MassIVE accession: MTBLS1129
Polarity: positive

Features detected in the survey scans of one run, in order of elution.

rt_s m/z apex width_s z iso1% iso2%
114 333.990 1.2e4 4 - - -
114 286.574 1.0e4 2 2 29 -
114 453.064 1.0e4 3 1 23 -
114 518.215 9.3e3 2 1 44 25
114 251.045 9.1e3 3 - - -
114 564.154 9.0e3 2 2 68 -
114 245.061 8.6e3 2 - - -
114 470.625 8.4e3 2 - - -
114 385.081 5.9e3 3 - - -
114 462.635 5.8e3 2 2 67 -
114 572.637 5.7e3 2 - - -
114 380.101 5.7e3 2 - - -
114 353.134 5.2e3 2 - - -
114 692.048 4.7e3 1 - - -
114 247.128 2.4e4 3 1 12 -
114 556.169 8.3e3 2 1 47 -
114 505.029 4.1e3 2 - - -
115 307.065 3.3e4 2 1 11 -
115 281.075 7.3e3 2 - - -
115 550.115 6.5e3 3 1 24 -
115 439.597 6.2e3 2 - - -
115 491.584 5.2e3 2 2 37 -
115 323.039 4.3e3 4 - - -
115 153.041 3.4e4 2 - - -
115 589.141 1.2e4 1 - - -
115 285.083 8.2e3 2 - - -
116 462.101 6.8e3 2 - - -
116 314.046 4.4e3 3 - - -
116 244.165 4.8e3 2 - - -
116 367.151 3.0e4 2 1 19 -
117 459.600 4.8e3 1 - - -
117 240.102 9.1e3 2 1 16 -
118 206.049 4.2e3 2 - - -
118 412.246 4.1e3 2 - - -
118 152.056 3.0e4 2 - - -
118 250.093 1.6e4 2 - - -
118 865.308 7.4e3 5 1 35 11
118 526.180 5.2e3 2 - - -
118 282.569 4.6e3 2 - - -
118 255.605 4.5e3 2 - - -
118 176.067 4.4e3 2 - - -
118 574.128 1.1e4 2 - - -
118 310.127 8.1e3 3 - - -
118 236.073 7.7e3 3 - - -
118 306.542 5.7e3 2 - - -
119 321.059 1.8e4 1 - - -
119 151.061 1.5e4 2 - - -
119 587.180 1.0e4 1 1 23 -
119 169.045 3.9e3 36 - - -
119 137.046 1.5e4 2 - - -
119 282.119 1.2e4 2 - - -
119 159.968 5.2e3 25 - - -
119 257.979 5.0e3 4 - - -
119 602.188 4.3e3 3 1 42 -
120 298.115 3.0e4 2 1 12 -
120 149.046 7.0e3 2 - - -
120 257.975 4.7e3 4 - - -
120 336.070 2.7e4 2 - - -
120 203.033 4.6e3 13 - - -
120 255.945 8.0e3 6 - - -
120 250.038 7.6e3 3 - - -
120 703.261 7.6e3 8 1 28 -
120 364.876 6.5e3 2 - - -
121 198.941 1.5e4 1 - - -
121 273.955 1.3e4 12 - - -
121 88.021 9.7e3 1 - - -
121 100.112 9.7e3 2 - - -
121 77.038 9.3e3 1 - - -
121 91.054 9.0e3 2 - - -
121 188.917 7.9e3 2 - - -
121 220.873 7.8e3 2 - - -
121 259.992 6.6e3 1 - - -
121 558.284 6.3e3 2 - - -
121 343.197 4.5e3 2 - - -
121 86.097 4.1e3 2 - - -
121 141.958 1.7e4 25 - - -
121 255.942 9.2e3 4 - - -
121 185.022 7.5e3 24 - - -
121 218.151 6.1e3 8 - - -
121 153.040 4.5e3 2 - - -
121 218.977 4.4e3 3 - - -
121 291.067 3.9e3 2 - - -
122 308.086 1.8e4 2 1 13 -
122 324.060 5.3e3 1 - - -
122 427.226 3.4e4 2 2 42 -
122 348.103 7.5e3 2 - - -
122 202.014 4.2e3 10 - - -
122 110.008 1.8e4 133 - - -
122 128.019 1.4e4 10 - - -
122 239.966 4.4e3 8 - - -
123 134.117 4.8e3 24 - - -
123 472.241 1.8e4 2 1 21 -
123 247.128 1.7e4 2 - - -
123 201.123 5.5e3 2 1 14 -
123 79.018 4.6e3 24 - - -
123 137.046 1.4e4 2 - - -
123 160.987 1.2e4 24 - - -
123 236.999 4.1e3 10 - - -
124 311.124 2.3e4 2 - - -
124 295.128 1.7e4 2 1 14 -
124 358.692 4.0e3 3 2 46 -
124 257.979 5.0e3 1 - - -
125 218.151 6.3e3 2 - - -
125 176.554 4.3e3 254 - - -
125 255.942 9.1e3 3 - - -
126 231.907 4.6e3 10 - - -
126 564.130 4.1e3 2 1 29 -
127 138.541 1.6e4 2 - - -
127 202.108 1.6e4 2 - - -
127 150.049 1.5e4 2 2 12 -
127 129.537 1.5e4 2 - - -
127 276.075 1.2e4 2 - - -
127 317.100 7.8e3 2 - - -
127 195.122 6.0e3 2 - - -
127 477.172 4.6e3 2 - - -
127 909.335 4.0e3 2 1 40 -
127 299.092 1.3e4 2 1 13 -
127 259.071 4.1e3 2 - - -
127 170.081 9.2e3 2 - - -
127 236.995 4.1e3 5 - - -
128 350.087 3.2e4 2 1 12 8
128 312.129 3.0e4 2 1 13 -
128 252.074 1.2e4 2 - - -
128 189.124 3.9e3 2 - - -
129 201.123 1.0e4 2 - - -
129 229.118 7.7e3 2 - - -
129 367.198 6.4e3 2 - - -
130 255.945 1.0e4 9 - - -
130 330.163 7.5e3 2 - - -
130 232.154 5.1e3 2 - - -
130 158.961 5.7e3 69 - - -
130 70.013 5.1e3 25 - - -
130 243.133 4.7e3 2 - - -
130 126.991 4.6e3 21 - - -
131 128.019 1.3e4 118 - - -
131 298.042 5.5e3 6 - - -
131 202.014 4.7e3 13 - - -
131 406.233 4.7e3 2 3 63 -
132 408.884 8.6e3 3 3 60 -
132 203.034 4.1e3 10 - - -
132 207.110 1.8e4 2 - - -
132 118.122 5.8e3 20 - - -
132 257.975 5.5e3 3 - - -
132 543.279 4.1e3 2 1 38 -
133 236.070 7.4e3 4 - - -
133 239.966 5.4e3 9 - - -
133 232.154 1.7e4 2 1 12 -
133 334.160 8.9e3 2 - - -
133 417.245 2.1e4 2 - - -
133 290.945 5.8e3 25 - - -
133 446.261 5.1e3 2 1 28 -
133 236.999 4.4e3 9 - - -
133 231.904 4.3e3 2 - - -
133 482.758 3.9e3 3 - - -
134 165.046 6.7e3 25 - - -
134 344.180 6.6e3 2 - - -
134 517.261 5.9e3 3 - - -
134 384.184 4.4e3 3 2 36 -
134 236.073 6.8e3 4 - - -
134 302.197 2.4e4 2 1 17 -
134 485.359 1.0e4 2 1 28 -
135 218.151 7.8e3 12 - - -
135 206.048 1.2e4 2 - - -
136 312.191 6.6e3 2 - - -
136 391.227 3.9e3 2 1 18 -
136 296.136 1.8e4 2 - - -
136 364.719 6.0e3 2 - - -
136 239.969 5.1e3 4 - - -
136 364.971 4.9e3 2 - - -
136 142.976 2.5e4 23 - - -
136 476.759 4.9e3 2 - - -
136 231.907 4.6e3 6 - - -
137 257.975 5.0e3 4 - - -
138 255.942 9.7e3 5 - - -
138 239.149 9.6e3 3 - - -
138 218.974 4.4e3 12 - - -
138 298.097 1.7e4 3 1 17 -
138 320.079 5.9e3 3 - - -
138 355.057 9.0e3 2 1 30 -
138 136.062 6.2e3 4 - - -
138 544.059 4.9e3 2 - - -
138 230.141 4.8e3 2 - - -
138 375.186 7.9e3 3 - - -
138 571.058 5.5e3 2 - - -
138 543.809 5.4e3 2 - - -
138 570.809 4.2e3 2 2 110 -
138 592.713 3.9e3 2 - - -
139 592.510 5.2e3 2 - - -
139 641.832 4.0e3 2 - - -
139 571.914 4.5e3 3 - - -
139 615.127 8.4e3 3 - - -
139 601.337 6.7e3 2 1 38 -
139 615.322 5.8e3 3 - - -
140 346.219 1.2e4 2 - - -
140 166.123 7.8e3 2 - - -
140 348.175 6.2e3 3 - - -
140 614.923 4.8e3 3 - - -
140 160.076 2.1e4 2 - - -
140 306.038 1.9e4 3 - - -
140 243.184 1.8e4 3 2 31 -
